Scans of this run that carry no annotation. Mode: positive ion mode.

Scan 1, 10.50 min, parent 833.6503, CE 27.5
strong (>30%): 184.0740
medium (5-30%): 86.0967 91.9512 146.9823 650.5217

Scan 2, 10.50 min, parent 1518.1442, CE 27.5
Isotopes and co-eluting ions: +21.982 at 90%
strong (>30%): 184.0739
medium (5-30%): 123.0427 131.7056 146.9826 456.8877 947.6468 1272.9479 1307.6951 1467.4186 1495.6460

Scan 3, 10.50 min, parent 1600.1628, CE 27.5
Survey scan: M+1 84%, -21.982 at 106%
strong (>30%): 146.9823 184.0728 202.8993 497.8819 511.7635 647.6789 673.5212 707.5021 766.5813 1046.4226

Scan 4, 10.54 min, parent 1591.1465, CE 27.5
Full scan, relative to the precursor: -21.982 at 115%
strong (>30%): 146.9824 573.4924 673.5198 674.5263 697.4835 798.5145
medium (5-30%): 756.5552 797.5229 857.5908 1311.6337

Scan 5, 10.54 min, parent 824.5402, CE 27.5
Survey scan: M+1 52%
strong (>30%): 146.9823 551.5049 573.4896
medium (5-30%): 86.0966 91.9530 184.0742 222.0138 441.2408 697.4818 756.5498

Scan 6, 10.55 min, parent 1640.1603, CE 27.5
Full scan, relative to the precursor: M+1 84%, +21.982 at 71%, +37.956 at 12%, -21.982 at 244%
strong (>30%): 146.9819 298.2937 373.0023 599.5018 623.5085 673.5219 1108.6204 1208.4794
medium (5-30%): 216.8404 307.3852

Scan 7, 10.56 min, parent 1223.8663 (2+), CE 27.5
strong (>30%): 673.5185 797.5226 856.5878
medium (5-30%): 230.3046 244.7484 301.4214 499.8069 756.5516 1250.4724

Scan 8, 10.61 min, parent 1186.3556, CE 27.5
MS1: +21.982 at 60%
strong (>30%): 86.0968 91.9491 91.9549 146.9824 599.5029 673.5139
medium (5-30%): 106.1387 503.3586 557.9820 753.1851

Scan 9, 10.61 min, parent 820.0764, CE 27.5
strong (>30%): 184.0739
medium (5-30%): 57.9428 60.0336 91.9498 278.8365 808.5895

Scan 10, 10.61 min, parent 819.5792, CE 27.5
strong (>30%): 184.0743
medium (5-30%): 73.0954 91.9535 94.0600 194.1546 599.2341 812.7034

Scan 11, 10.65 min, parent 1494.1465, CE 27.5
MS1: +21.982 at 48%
strong (>30%): 184.0740

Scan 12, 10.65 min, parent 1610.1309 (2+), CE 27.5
strong (>30%): 599.5040 723.4969 782.5699
medium (5-30%): 577.5234 600.5079 724.5049 783.5723 1542.1492

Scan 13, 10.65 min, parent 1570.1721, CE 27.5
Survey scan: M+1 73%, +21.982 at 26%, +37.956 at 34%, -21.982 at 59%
strong (>30%): 184.0740
medium (5-30%): 146.9823 599.5034
weak (<5%): 600.5081

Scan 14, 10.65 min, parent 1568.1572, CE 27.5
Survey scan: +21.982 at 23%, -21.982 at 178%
strong (>30%): 146.9822 184.0740 577.5201 599.5023 625.5189 723.4927 782.5685
medium (5-30%): 603.5418 749.5114 808.5842

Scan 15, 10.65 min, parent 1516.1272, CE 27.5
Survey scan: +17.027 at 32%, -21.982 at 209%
strong (>30%): 146.9824 573.4883 599.5023 697.4831 723.5014 756.5535 782.5741
medium (5-30%): 184.0742 551.5035 577.5173

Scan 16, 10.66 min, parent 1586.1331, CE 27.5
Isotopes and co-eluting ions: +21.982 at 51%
strong (>30%): 184.0740
medium (5-30%): 146.9823 599.5021 600.5125 723.5013 782.5704 783.5734
weak (<5%): 577.5233 724.5024

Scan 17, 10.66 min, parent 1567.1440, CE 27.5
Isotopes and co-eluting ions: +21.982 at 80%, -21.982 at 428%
strong (>30%): 146.9823 184.0742 577.5234 599.5031 600.5046 723.4995 782.5747
medium (5-30%): 724.5131 902.8613 1348.1460

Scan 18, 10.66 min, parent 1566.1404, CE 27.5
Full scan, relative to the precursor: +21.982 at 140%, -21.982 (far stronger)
strong (>30%): 146.9823 184.0736 599.5043 600.5087 623.5051 723.4954 782.5699
medium (5-30%): 577.5226 806.5737 1189.0686

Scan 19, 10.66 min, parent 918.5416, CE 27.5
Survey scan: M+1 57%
strong (>30%): 86.0967 91.9506 146.9824 599.5046 782.5652
medium (5-30%): 577.5146 591.2162 723.4974 840.1551 850.5450

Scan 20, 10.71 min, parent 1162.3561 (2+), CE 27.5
strong (>30%): 577.5206 599.5030 723.4962 782.5696
medium (5-30%): 578.5243 600.5066 724.4993 783.5724

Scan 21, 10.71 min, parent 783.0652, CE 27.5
strong (>30%): 146.9823 599.5026
medium (5-30%): 86.0967 91.9524 184.0739 577.5222 600.5084 723.4988
weak (<5%): 95.0857

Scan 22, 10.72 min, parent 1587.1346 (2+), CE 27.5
strong (>30%): 599.5029 600.5049 723.4971 724.5045 782.5699 783.5735 784.5790
medium (5-30%): 577.5202 1901.9347 2116.6458

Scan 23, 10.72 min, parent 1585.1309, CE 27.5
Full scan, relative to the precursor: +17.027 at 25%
strong (>30%): 146.9819 184.0739 577.5220 599.5049 600.5095 723.4969 782.5671
medium (5-30%): 724.5032 783.5831 808.5847

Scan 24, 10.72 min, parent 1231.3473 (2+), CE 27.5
strong (>30%): 599.5023 600.5057 723.4996 724.5013 782.5710 783.5721
medium (5-30%): 577.5222 578.5290 784.5795 2416.7107

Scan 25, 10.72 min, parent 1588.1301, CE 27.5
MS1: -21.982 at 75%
strong (>30%): 184.0739
medium (5-30%): 146.9815 479.3408 572.0337 599.5084 647.1207 723.4987 724.4980 782.5746 1099.7698

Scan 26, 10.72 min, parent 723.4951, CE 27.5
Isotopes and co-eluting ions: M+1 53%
strong (>30%): 91.9501 146.9825
medium (5-30%): 58.9541 136.1674 188.7820 353.0012 495.2653 577.5136 599.5038

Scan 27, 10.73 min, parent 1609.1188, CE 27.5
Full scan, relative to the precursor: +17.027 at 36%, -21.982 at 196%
strong (>30%): 146.9816 184.0737 599.5052 600.5113 723.4924 782.5662 783.5685 887.5527
medium (5-30%): 577.5272 716.0463

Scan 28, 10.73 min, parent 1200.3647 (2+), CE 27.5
strong (>30%): 599.5026 600.5049 673.5201 723.5003 782.5645 783.5724 798.5110 856.5854 1569.2201 2244.2627

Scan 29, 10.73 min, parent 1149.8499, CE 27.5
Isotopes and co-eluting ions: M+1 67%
strong (>30%): 91.9522 146.9823 599.5031
medium (5-30%): 86.0966 167.9228 183.0546 577.5189 723.4892 782.5681 914.3197

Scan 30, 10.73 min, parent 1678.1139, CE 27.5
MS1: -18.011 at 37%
strong (>30%): 146.9819 599.5037 723.4993 782.5710
medium (5-30%): 362.0801 362.1372 577.5223 600.5121 771.3668 1095.1403

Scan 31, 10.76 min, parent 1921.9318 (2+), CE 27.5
strong (>30%): 599.5030 723.4955 782.5691 783.5719
medium (5-30%): 577.5225 578.5250 600.5071 724.4960 1542.1696 1543.1604

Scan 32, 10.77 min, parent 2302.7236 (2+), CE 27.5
strong (>30%): 599.5027 723.4958 782.5697
medium (5-30%): 577.5201 600.5063 724.4992 783.5734 1542.1471
weak (<5%): 1543.1438

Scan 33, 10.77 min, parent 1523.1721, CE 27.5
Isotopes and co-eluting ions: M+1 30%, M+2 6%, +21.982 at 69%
strong (>30%): 184.0740
medium (5-30%): 185.0775 186.0784

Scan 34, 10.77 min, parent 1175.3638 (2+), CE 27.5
strong (>30%): 577.5207 599.5029 600.5060 625.5190 723.4957 749.5078 782.5684 808.5859
medium (5-30%): 724.4996 783.5720

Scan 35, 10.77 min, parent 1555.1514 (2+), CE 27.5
strong (>30%): 599.5039 723.4960 782.5701 808.5855
medium (5-30%): 577.5209 600.5049 625.5175 724.4994 749.5136 783.5739

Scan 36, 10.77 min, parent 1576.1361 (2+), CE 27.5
strong (>30%): 599.5031 723.4961 782.5695 783.5723
medium (5-30%): 577.5197 578.5240 600.5050 724.5011 1542.1455 1543.1499

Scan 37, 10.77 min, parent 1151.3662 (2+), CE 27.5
strong (>30%): 184.0738 782.5720
medium (5-30%): 301.1902 381.0317 599.5048 646.7272 723.5009 1234.0757 1302.9381 2032.2421

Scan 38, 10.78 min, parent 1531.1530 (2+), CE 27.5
strong (>30%): 599.5011 723.4983 724.4967 760.5813 782.5688 783.5751
medium (5-30%): 504.3462 577.5205 600.5089 761.5909

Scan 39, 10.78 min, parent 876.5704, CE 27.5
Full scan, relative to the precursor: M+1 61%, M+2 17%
strong (>30%): 86.0967 91.9504 146.9823 603.5394 625.5195 808.5906
medium (5-30%): 414.0839 504.2342 622.5464 749.5142

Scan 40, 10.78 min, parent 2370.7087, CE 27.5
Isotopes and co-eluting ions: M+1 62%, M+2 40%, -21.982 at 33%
strong (>30%): 599.5037 723.4960 782.5682 783.5750
medium (5-30%): 198.0901 577.5168 600.5082 1270.0969 1333.4603 1543.1932

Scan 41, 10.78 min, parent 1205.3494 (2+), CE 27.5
strong (>30%): 577.5194 599.5035 723.4991 782.5705 783.5748
medium (5-30%): 552.7969 600.5123 656.8946 704.1301 724.4972

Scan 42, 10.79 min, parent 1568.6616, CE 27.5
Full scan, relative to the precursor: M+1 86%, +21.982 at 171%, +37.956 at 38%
strong (>30%): 146.9822 599.5031 625.5188 723.4955 749.5109 782.5691 808.5851
medium (5-30%): 198.0898 577.5187 603.5375

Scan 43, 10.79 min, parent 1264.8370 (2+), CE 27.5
strong (>30%): 599.5015 723.4966 782.5699 783.5756
medium (5-30%): 577.5176 600.5067 611.4426 724.5025 1128.9176 1542.1532

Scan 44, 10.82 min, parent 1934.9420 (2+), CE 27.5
strong (>30%): 599.5033 723.4960 782.5697 783.5679
medium (5-30%): 577.5218 600.5068 625.5163 724.5043 749.5167 808.5833

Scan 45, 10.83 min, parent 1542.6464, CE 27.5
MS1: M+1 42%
strong (>30%): 146.9822 577.5209 599.5029 723.4958 782.5693
medium (5-30%): 184.0739 198.0896 600.5054 724.5026 783.5746

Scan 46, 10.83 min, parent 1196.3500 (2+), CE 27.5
strong (>30%): 577.5198 599.5021 723.4984 782.5704 783.5751
medium (5-30%): 440.9477 600.5091 724.4990 1059.0371 1198.4313

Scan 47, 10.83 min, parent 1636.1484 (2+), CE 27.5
strong (>30%): 599.5028 625.5208 649.5208 723.4941 749.5109 782.5660 783.5706 808.5821 832.5862
medium (5-30%): 577.5210

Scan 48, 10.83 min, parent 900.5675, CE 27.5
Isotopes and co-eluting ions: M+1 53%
strong (>30%): 146.9823 649.5193
medium (5-30%): 86.0967 91.9525 341.3070 627.5298 773.5084 832.5882

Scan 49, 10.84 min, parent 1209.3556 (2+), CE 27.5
strong (>30%): 599.5004 723.4963 749.5166 782.5722 783.5751 808.5885
medium (5-30%): 600.5032 625.5226 724.5023 1793.9819

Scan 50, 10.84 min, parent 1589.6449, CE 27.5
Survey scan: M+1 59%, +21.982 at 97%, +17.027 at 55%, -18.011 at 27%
strong (>30%): 146.9816 184.0739 599.5050 723.4980 782.5735
medium (5-30%): 577.5237 600.5098 625.5140 649.5156 1565.9799

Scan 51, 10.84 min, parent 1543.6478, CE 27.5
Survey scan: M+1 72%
strong (>30%): 146.9823 577.5201 599.5034 600.5056 723.4957 724.4998 782.5690 783.5731
medium (5-30%): 184.0738 578.5240

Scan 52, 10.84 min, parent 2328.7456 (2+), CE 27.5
strong (>30%): 599.5040 723.4966 782.5670 783.5783 808.5879
medium (5-30%): 354.3951 650.5230 749.5160 832.6060 3540.7993

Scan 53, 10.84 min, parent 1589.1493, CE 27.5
strong (>30%): 184.0741
medium (5-30%): 146.9820 184.2635 405.4979 599.5048 600.5045 696.2595 723.5012 782.5737 1456.0120

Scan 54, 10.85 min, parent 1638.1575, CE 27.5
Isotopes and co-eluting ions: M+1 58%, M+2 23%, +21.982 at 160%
strong (>30%): 146.9816 184.0738 600.5064 649.5211 650.5308 773.5067 783.5860 1044.0229 1257.0865 1578.4834

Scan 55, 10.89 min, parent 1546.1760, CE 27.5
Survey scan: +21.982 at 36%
strong (>30%): 184.0740

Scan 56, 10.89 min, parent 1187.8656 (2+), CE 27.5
strong (>30%): 577.5204 599.5043 649.5188 723.4939 773.5092 782.5694 783.5795 832.5866
medium (5-30%): 600.5087 650.5255

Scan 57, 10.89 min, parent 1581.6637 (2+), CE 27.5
strong (>30%): 599.5062 649.5223 650.5243 723.4953 773.5161 774.5128 782.5646 783.5735 832.5911 833.5945

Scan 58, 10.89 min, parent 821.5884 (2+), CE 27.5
strong (>30%): 184.0740
medium (5-30%): 185.0777

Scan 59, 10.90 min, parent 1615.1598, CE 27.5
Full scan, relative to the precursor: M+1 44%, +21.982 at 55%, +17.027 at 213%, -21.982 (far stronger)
strong (>30%): 184.0739
medium (5-30%): 146.9823 150.9924 185.0772 186.0772 417.6420 428.9904 649.5195 707.4962 773.5209

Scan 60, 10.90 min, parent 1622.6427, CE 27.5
strong (>30%): 184.0740
medium (5-30%): 185.0774

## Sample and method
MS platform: Thermo Q Exactive Orbitrap
Study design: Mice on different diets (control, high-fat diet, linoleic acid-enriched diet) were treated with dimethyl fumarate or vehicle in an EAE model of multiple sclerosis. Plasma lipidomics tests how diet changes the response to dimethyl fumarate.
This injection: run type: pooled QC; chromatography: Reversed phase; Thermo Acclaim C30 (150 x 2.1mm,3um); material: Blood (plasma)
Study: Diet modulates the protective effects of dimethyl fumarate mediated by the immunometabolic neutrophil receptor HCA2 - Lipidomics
